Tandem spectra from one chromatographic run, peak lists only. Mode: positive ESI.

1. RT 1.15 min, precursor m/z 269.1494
56.050;3.7
56.966;9.7
58.066;8.0
70.066;12.5
72.045;11.5
81.034;9.1
84.081;5.2
84.960;4.8
97.076;7.2
98.084;3.9
100.076;100.0
101.079;5.0
102.038;8.0
105.045;3.3
107.049;3.7
125.006;6.9
125.071;13.8
130.056;3.5

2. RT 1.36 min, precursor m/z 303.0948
55.055;3.0
56.966;12.6
57.034;9.0
60.082;8.4
67.055;7.4
70.066;2.8
71.050;4.8
79.055;4.7
81.070;8.9
84.081;5.1
84.960;4.4
85.029;100.0
86.032;8.5
95.086;11.2
113.060;3.5
123.053;9.1
151.048;10.4
169.058;3.1

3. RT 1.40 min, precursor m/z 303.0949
56.966;17.5
57.034;5.3
60.082;11.7
67.055;3.3
69.071;19.1
73.065;5.9
84.081;5.9
84.960;11.1
85.029;100.0
86.060;3.6
97.065;8.9
115.075;9.4
123.053;3.6
125.060;32.6
143.070;7.6
144.102;3.5
151.048;4.9
154.941;2.9

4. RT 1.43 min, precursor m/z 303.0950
55.055;2.5
56.966;5.1
57.034;5.3
58.066;2.1
60.082;12.2
69.071;24.5
73.065;7.1
79.055;1.6
84.081;3.3
84.960;2.6
85.029;100.0
97.065;13.0
115.075;11.6
125.060;37.9
143.070;12.0
144.102;4.0

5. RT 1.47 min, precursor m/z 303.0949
55.055;2.5
56.966;7.4
57.034;5.5
58.066;2.3
60.081;12.4
67.055;1.9
69.071;21.8
73.065;5.8
79.055;4.9
84.081;4.2
84.960;1.9
85.029;100.0
97.065;11.0
115.075;7.1
125.060;27.8
134.060;3.9
143.070;13.0
144.102;3.4

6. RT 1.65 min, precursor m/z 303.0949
55.055;5.4
56.966;33.8
57.034;6.4
60.082;9.4
67.055;8.9
79.055;5.4
81.070;19.0
84.081;6.4
84.960;12.8
85.029;100.0
86.033;5.8
86.097;14.8
95.086;15.0
98.985;5.4
123.081;4.3
146.013;6.3
256.901;4.4
270.916;5.1

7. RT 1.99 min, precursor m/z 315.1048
56.966;31.6
60.081;5.7
67.055;6.6
70.981;7.0
79.055;8.0
81.034;5.7
81.070;21.1
84.081;5.5
84.960;11.5
85.029;100.0
91.055;5.5
102.038;7.0
109.065;13.0
125.006;5.6
137.059;10.9
139.073;29.4
241.103;4.3
268.925;4.4

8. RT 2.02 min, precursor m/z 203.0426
56.966;33.6
58.066;6.5
60.987;21.0
70.066;9.7
78.998;43.2
84.960;9.4
97.008;26.9
104.959;14.9
122.969;20.5
138.964;12.1
139.006;8.7
140.979;23.0
156.974;30.8
157.017;7.1
158.990;70.2
173.005;20.1
174.985;100.0
189.001;9.3

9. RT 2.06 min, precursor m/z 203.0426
56.966;73.2
60.987;45.1
70.066;12.6
78.998;67.2
84.960;16.0
97.008;21.6
104.959;43.8
122.969;47.9
138.963;38.1
139.007;18.5
140.979;53.0
141.022;12.8
154.995;17.1
156.974;73.9
158.990;80.9
173.005;26.4
174.985;100.0
189.000;18.7

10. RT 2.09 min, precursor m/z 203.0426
56.966;51.8
60.987;33.8
70.066;7.0
78.998;53.2
84.960;6.6
97.008;18.2
102.092;4.7
104.958;24.9
122.969;31.5
138.964;22.7
140.979;30.2
154.995;6.5
156.974;49.4
158.990;65.8
173.006;25.3
174.985;100.0
175.984;5.2
189.000;11.6

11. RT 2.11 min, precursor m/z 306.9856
56.966;100.0
84.960;67.3
91.054;9.9
146.060;36.3
191.001;13.4
200.003;11.7
204.033;24.0
209.012;13.0
212.005;16.9
218.012;33.0
219.020;8.7
220.027;10.5
222.044;64.6
227.029;40.6
236.023;27.6
240.053;14.2
266.033;31.3
284.044;10.3

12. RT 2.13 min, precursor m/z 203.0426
55.055;5.5
56.966;33.4
60.987;21.2
70.066;6.6
78.998;46.2
84.960;9.0
97.008;25.3
102.092;4.0
104.959;14.3
122.969;22.2
138.963;12.5
140.979;20.3
156.974;30.5
158.990;70.7
173.005;18.9
174.985;100.0
175.984;3.9
189.000;9.5

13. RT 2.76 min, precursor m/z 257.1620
56.966;63.2
60.958;17.5
72.938;8.0
74.097;14.9
77.039;14.9
84.960;22.5
85.029;24.4
91.055;9.4
95.049;29.9
105.034;100.0
105.045;46.0
106.037;16.1
106.048;7.9
140.068;29.0
192.032;16.0
198.050;52.3
199.054;14.9
210.044;18.3

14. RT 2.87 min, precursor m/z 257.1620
55.055;7.5
56.966;53.4
57.071;7.2
58.066;5.8
74.097;23.5
81.071;8.6
84.045;8.0
84.081;8.5
84.960;40.3
91.055;17.6
105.045;7.0
107.049;100.0
108.053;5.9
140.068;54.7
166.930;11.6
211.180;10.2
228.178;5.2

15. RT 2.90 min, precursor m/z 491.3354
79.995;4.4
91.055;7.3
102.074;5.0
191.040;5.4
252.004;4.5
257.162;100.0
258.166;8.5
259.076;6.6
269.091;5.6
287.099;6.9
308.962;20.2
309.082;20.4
326.973;11.3

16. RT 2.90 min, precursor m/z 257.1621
55.055;5.8
56.966;31.3
58.066;5.5
70.066;29.0
79.055;5.8
84.045;4.8
84.960;12.3
91.055;14.9
95.049;3.6
100.076;4.9
105.045;7.8
107.049;100.0
108.053;6.5
140.068;7.6
142.017;4.5
185.065;4.5
198.156;9.8
211.180;9.1

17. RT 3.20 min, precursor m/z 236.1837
56.966;6.5
58.066;17.3
80.946;8.3
84.960;4.5
86.097;100.0
87.100;10.8
98.956;3.1
106.954;2.6
116.966;4.6
142.927;7.3
160.938;5.0
162.954;3.5
174.953;5.3
176.982;3.3
178.948;9.6
190.996;2.6
192.964;19.3
206.981;2.1

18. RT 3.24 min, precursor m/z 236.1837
56.966;6.9
58.066;16.1
69.071;8.4
80.946;11.6
84.960;5.1
86.097;100.0
87.100;10.7
98.956;4.4
116.966;5.8
142.927;9.4
160.938;5.8
162.954;4.4
174.953;5.3
176.982;4.0
178.948;13.0
190.996;3.0
192.964;21.8
206.979;2.8

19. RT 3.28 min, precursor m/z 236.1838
56.966;8.8
58.066;16.5
69.071;7.7
80.946;12.3
84.960;5.2
86.097;100.0
87.100;10.2
98.956;4.8
106.954;3.5
116.966;6.1
142.927;9.1
160.938;5.9
162.953;4.2
174.954;6.8
176.982;3.4
178.948;11.8
190.996;3.5
192.964;24.6

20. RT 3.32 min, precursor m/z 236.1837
56.966;8.9
58.066;15.8
80.946;13.9
84.960;5.9
86.097;100.0
87.100;11.2
98.956;4.0
106.954;3.9
116.966;5.6
130.982;3.2
142.927;10.7
160.938;6.7
162.954;4.7
174.953;6.2
176.982;4.3
178.948;13.5
190.996;4.0
192.964;27.8

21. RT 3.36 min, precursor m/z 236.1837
56.966;10.7
58.066;17.3
80.946;13.7
84.960;7.2
86.097;100.0
87.100;12.9
98.956;5.1
106.954;4.1
116.966;6.5
130.982;3.4
142.927;8.8
160.938;6.5
162.954;4.2
174.954;7.4
176.982;4.9
178.949;13.6
190.996;4.4
192.964;30.1

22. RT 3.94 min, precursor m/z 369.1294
55.019;4.6
56.966;8.3
94.066;19.0
115.054;4.2
120.081;4.9
130.065;100.0
131.068;5.5
144.080;7.0
148.075;32.9
170.060;23.0
172.075;4.5
176.070;20.7
184.075;9.6
196.075;9.1
212.071;7.5
213.077;6.3
290.897;9.4
308.907;4.3

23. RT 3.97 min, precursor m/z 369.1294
56.966;22.3
80.949;8.7
84.960;6.4
94.065;16.4
100.039;8.2
120.081;5.7
130.065;100.0
131.068;8.0
141.018;6.6
148.076;19.1
170.060;19.0
176.071;14.3
184.076;10.5
212.070;6.9
290.896;12.3
308.909;7.8
309.874;5.8
333.942;5.7

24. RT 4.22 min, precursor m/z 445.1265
61.011;1.3
73.047;14.8
91.058;11.4
105.071;1.4
142.938;100.0
149.045;2.6
167.055;3.7
225.043;3.6
233.096;1.4
269.089;25.7
270.091;1.9
342.996;1.8
351.941;1.5
359.030;3.7
398.830;2.0
413.194;4.4

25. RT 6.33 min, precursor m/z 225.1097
51.024;8.2
55.055;6.3
56.966;100.0
58.066;6.6
65.039;10.2
70.981;6.0
72.938;6.3
77.039;9.9
79.055;12.2
84.960;31.7
91.055;52.6
93.070;26.7
94.073;5.6
95.050;17.8
102.970;5.3
105.045;32.8
105.070;5.8
181.944;6.1

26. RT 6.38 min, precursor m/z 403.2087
56.966;7.5
69.994;4.5
91.069;4.7
105.045;4.6
183.203;5.3
292.905;14.5
310.916;5.4
350.875;13.4
352.871;15.8
368.888;9.4
370.880;20.9
403.208;100.0

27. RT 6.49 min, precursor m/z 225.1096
51.024;6.3
51.941;5.6
55.055;5.1
55.935;7.3
56.966;100.0
58.066;4.2
65.039;7.4
77.039;9.1
79.055;10.6
84.960;27.2
91.055;28.0
93.070;22.0
95.049;14.4
97.008;4.0
100.991;6.6
105.045;15.7
179.001;4.9
197.013;12.7

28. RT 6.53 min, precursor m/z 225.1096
51.024;5.9
55.935;9.4
56.943;5.7
56.966;100.0
58.066;5.0
65.039;7.6
71.953;6.6
77.039;10.0
79.055;13.8
84.960;28.4
91.055;39.4
93.070;16.9
95.050;17.9
100.991;5.7
103.054;6.7
105.045;26.2
179.002;4.8
197.011;4.5

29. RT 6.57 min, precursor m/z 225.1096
51.024;6.6
53.039;7.1
55.935;8.0
56.966;100.0
58.066;7.4
65.039;7.3
67.055;6.8
72.938;7.6
77.039;13.9
79.055;19.1
84.960;30.8
91.055;36.9
92.058;8.3
93.070;28.5
95.049;16.8
100.991;6.1
105.045;26.6
105.070;12.1

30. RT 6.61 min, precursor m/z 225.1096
51.024;8.6
55.055;5.7
55.935;6.7
56.943;7.2
56.966;100.0
65.039;7.1
67.055;5.5
77.039;17.1
79.055;11.5
84.960;29.1
91.055;37.7
93.070;30.1
95.050;21.6
100.991;10.7
105.045;25.4
105.070;7.4
132.969;5.3
181.945;4.8

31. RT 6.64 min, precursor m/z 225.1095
51.024;8.0
51.941;8.9
55.055;6.6
55.935;8.0
56.966;100.0
65.039;9.0
70.981;6.2
72.938;6.4
77.039;13.5
79.055;18.1
84.960;30.1
91.055;41.5
92.058;6.4
93.070;34.3
95.049;13.4
103.054;5.9
105.045;28.4
105.070;7.0

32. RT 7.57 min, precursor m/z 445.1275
50.023;1.6
56.965;3.2
62.024;1.7
73.047;19.4
81.070;2.5
84.081;6.1
91.058;16.1
130.087;2.3
137.060;3.6
142.938;100.0
149.045;4.6
167.055;8.2
225.042;4.5
269.136;2.5
276.175;2.1
316.226;5.7
324.983;3.3
359.028;7.1

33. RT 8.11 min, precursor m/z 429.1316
53.039;8.9
56.966;7.6
57.069;5.4
73.047;7.5
81.034;100.0
120.081;45.0
142.938;37.7
166.120;7.8
171.958;6.7
227.096;9.4
271.084;8.9
350.875;20.2
365.061;10.8
368.887;13.0
378.870;18.6
396.877;8.6
397.091;7.4
399.852;7.2

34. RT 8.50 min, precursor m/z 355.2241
55.055;6.9
56.965;48.5
73.047;13.8
84.960;7.9
124.969;7.0
160.043;7.5
172.971;6.8
209.829;8.4
232.889;8.6
234.906;14.8
250.900;36.8
268.911;15.3
279.090;20.5
281.151;6.9
349.811;7.1
355.224;100.0

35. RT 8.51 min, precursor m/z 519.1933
56.966;25.9
136.921;36.3
154.932;45.7
168.068;13.8
172.943;34.0
186.958;13.8
203.037;17.0
324.069;47.9
325.072;22.5
326.066;25.2
342.080;18.4
343.155;20.2
361.168;42.7
379.179;13.3
423.114;15.0
441.125;100.0
442.128;10.4
459.135;57.5

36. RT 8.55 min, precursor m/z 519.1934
56.966;27.3
112.991;10.3
136.921;35.9
154.932;45.7
172.942;34.6
186.958;14.6
203.037;11.6
324.069;33.7
325.072;14.0
326.067;17.5
342.080;12.5
343.156;18.7
361.168;45.4
379.179;14.0
423.114;15.1
441.125;100.0
442.127;11.4
459.135;60.3

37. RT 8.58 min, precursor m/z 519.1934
56.966;27.6
136.922;38.5
154.932;46.0
172.942;34.7
186.958;12.4
190.953;9.7
203.036;11.2
324.069;35.2
325.072;15.2
326.067;21.5
342.079;13.5
343.154;19.9
361.168;44.0
379.178;17.2
423.113;17.4
441.125;100.0
442.127;13.6
459.135;67.5

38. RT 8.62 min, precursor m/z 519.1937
56.966;32.2
73.047;21.6
136.921;41.3
154.932;42.9
172.942;25.2
186.958;18.7
217.032;29.9
299.061;30.2
324.069;53.7
325.072;21.0
326.067;21.5
342.081;21.1
343.189;21.0
361.168;41.0
379.178;19.8
423.116;15.9
441.124;100.0
459.136;52.1

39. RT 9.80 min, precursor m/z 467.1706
67.055;2.7
93.070;4.6
95.086;4.3
105.070;4.1
107.086;3.4
119.086;3.2
123.081;2.7
131.086;3.3
133.101;2.5
143.085;3.2
145.101;3.5
159.116;3.0
203.143;3.2
221.153;12.4
285.184;5.3
291.156;17.5
369.203;100.0
370.206;14.2

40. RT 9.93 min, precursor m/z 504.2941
136.921;3.8
142.938;12.9
158.913;17.1
199.022;4.0
217.033;4.6
259.880;3.4
263.222;3.4
301.246;3.7
459.133;5.8
477.144;5.2
486.280;10.3
504.291;100.0

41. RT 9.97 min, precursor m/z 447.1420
67.016;1.4
70.066;5.5
73.047;1.3
76.040;2.2
81.070;1.3
88.076;79.4
89.060;12.0
89.079;5.2
93.070;1.4
95.086;1.7
105.070;2.0
133.086;4.6
142.938;100.0
145.101;1.8
157.101;2.0
177.112;1.8
317.226;1.6
327.192;8.0

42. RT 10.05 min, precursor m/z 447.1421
73.029;13.8
76.040;12.2
88.076;10.1
89.060;15.4
93.070;6.2
95.086;6.8
105.070;6.4
107.086;5.3
119.086;5.2
142.938;100.0
145.101;6.5
157.101;7.6
158.081;5.5
183.117;5.5
209.132;7.7
317.226;7.5
327.192;6.9
335.237;7.8

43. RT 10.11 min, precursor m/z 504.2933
56.966;7.1
131.085;5.6
136.921;8.3
154.932;8.9
170.981;13.6
188.991;15.1
251.179;8.6
329.135;5.2
343.159;6.3
361.169;5.8
425.147;17.2
426.149;19.2
427.146;9.5
429.259;5.2
441.124;32.4
459.136;17.0
486.281;7.5
504.292;100.0

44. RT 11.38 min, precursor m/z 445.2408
55.055;3.6
56.965;3.5
63.028;2.3
67.032;2.2
73.047;23.8
91.058;14.5
149.044;6.5
167.055;9.8
225.043;4.7
297.166;4.8
315.174;3.4
359.026;9.6
360.029;3.8
387.235;48.3
388.236;9.5
445.239;100.0

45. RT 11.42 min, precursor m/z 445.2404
55.055;2.5
73.047;3.5
91.058;2.3
95.047;2.2
131.070;1.8
167.055;1.2
235.132;1.1
243.108;2.1
247.066;1.2
297.168;3.5
301.113;1.5
315.174;4.0
329.229;2.6
359.027;1.2
369.224;3.6
387.234;47.7
388.238;8.0
445.240;100.0

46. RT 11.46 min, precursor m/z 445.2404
55.055;2.8
73.047;3.6
91.058;1.7
95.047;2.4
131.070;2.5
153.052;1.3
243.108;1.5
247.066;1.4
261.118;1.2
297.167;2.7
301.112;1.5
315.176;3.8
329.228;1.8
359.029;1.1
369.225;3.9
387.235;51.0
388.238;7.1
445.240;100.0

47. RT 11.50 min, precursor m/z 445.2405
73.047;8.9
91.058;6.9
93.070;2.1
131.070;2.8
149.045;2.4
167.055;2.2
225.041;2.3
243.107;2.1
297.165;3.0
301.113;2.3
311.115;2.9
315.173;4.8
329.126;3.7
359.027;2.3
369.223;2.4
387.234;53.0
388.237;5.8
445.238;100.0

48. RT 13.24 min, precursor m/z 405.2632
79.055;18.2
81.070;17.7
93.070;20.4
97.065;100.0
105.070;32.0
119.086;22.5
143.085;18.7
145.101;23.0
169.101;17.5
183.117;21.1
209.132;40.1
212.118;38.6
227.143;23.1
241.158;20.5
253.158;38.1
268.181;32.1
311.200;17.1
369.241;51.6

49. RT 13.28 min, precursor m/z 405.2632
55.055;18.2
81.070;21.7
93.070;22.5
95.086;18.7
97.065;100.0
105.070;27.9
119.086;23.9
121.065;17.5
145.101;21.5
183.117;24.0
209.132;34.9
212.118;18.1
227.143;26.6
241.158;21.9
253.158;34.2
268.182;28.2
351.231;18.0
369.242;56.9

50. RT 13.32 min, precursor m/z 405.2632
91.055;30.3
97.065;100.0
105.070;32.6
119.061;30.7
119.085;25.1
121.065;18.7
131.085;22.5
143.085;23.8
145.101;24.2
155.085;19.1
209.132;44.4
212.118;54.5
227.143;30.2
241.159;28.5
253.158;33.9
268.181;33.2
351.230;18.6
369.242;46.0

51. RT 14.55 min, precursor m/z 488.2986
89.886;2.7
96.983;3.2
120.078;4.0
240.206;3.5
350.264;4.2
360.175;3.5
470.287;10.5
488.297;100.0

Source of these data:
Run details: run type: pooled QC; method: reversed-phase C18 LC, Q Exactive, data-dependent MS/MS
Title: MetaboLights MTBLS946 - GNPS Urinary metabolomics reveals kynurenine pathway perturbation in newborns with transposition of great arteries after surgical repair.
Keywords: GNPS Metabolomics MetaboLights
Repository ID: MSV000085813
